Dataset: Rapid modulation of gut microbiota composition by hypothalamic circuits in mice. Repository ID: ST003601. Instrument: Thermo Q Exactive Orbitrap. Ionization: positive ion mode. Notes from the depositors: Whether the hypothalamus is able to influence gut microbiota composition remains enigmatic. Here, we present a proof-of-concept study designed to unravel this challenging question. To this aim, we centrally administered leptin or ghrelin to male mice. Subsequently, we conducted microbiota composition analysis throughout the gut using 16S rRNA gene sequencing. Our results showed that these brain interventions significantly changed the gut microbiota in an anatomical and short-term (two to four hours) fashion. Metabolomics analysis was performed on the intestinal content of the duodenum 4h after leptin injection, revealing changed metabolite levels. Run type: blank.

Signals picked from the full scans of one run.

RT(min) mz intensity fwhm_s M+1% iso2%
14.62 780.450 1.8e4 16 - -
14.62 196.126 1.7e4 23 - -
14.62 259.915 1.5e4 26 - -
14.62 137.000 1.4e4 23 - -
14.62 91.058 1.3e4 42 - -
14.62 311.929 1.2e4 29 - -
14.83 82.053 6.0e4 16 - -
14.83 355.864 1.4e4 36 - -
14.89 83.081 1.6e5 33 - -
14.89 174.953 4.2e4 139 - -
14.89 136.062 3.9e4 23 - -
14.89 144.977 3.2e4 36 - -
14.89 164.967 2.0e4 71 - -
14.89 301.885 1.7e4 33 - -
14.89 184.003 1.7e4 33 - -
14.89 238.004 1.6e4 36 - -
14.89 121.059 1.6e4 58 - -
14.89 312.903 1.6e4 29 - -
14.89 183.897 1.5e4 55 - -
14.89 251.956 1.5e4 29 - -
14.89 173.128 1.2e4 39 - -
14.94 215.980 3.5e4 152 - -
14.94 84.044 3.2e4 84 - -
14.94 243.900 2.0e4 20 - -
14.94 142.111 1.7e4 119 - -
14.94 153.065 1.4e4 39 - -
15.00 184.073 9.3e4 116 - -
15.00 233.971 3.4e4 16 - -
15.00 207.951 2.4e4 20 - -
15.00 299.912 1.9e4 136 - -
15.00 211.952 1.6e4 36 - -
15.00 175.993 1.5e4 16 - -
15.00 228.232 1.3e4 68 - -
15.00 225.207 1.2e4 23 - -
15.00 140.071 1.1e4 33 - -
15.05 60.045 2.9e5 91 - -
15.05 174.112 2.0e4 91 - -
15.05 85.084 1.8e4 226 - -
15.05 147.977 1.6e4 77 - -
15.10 142.939 2.7e5 19 - -
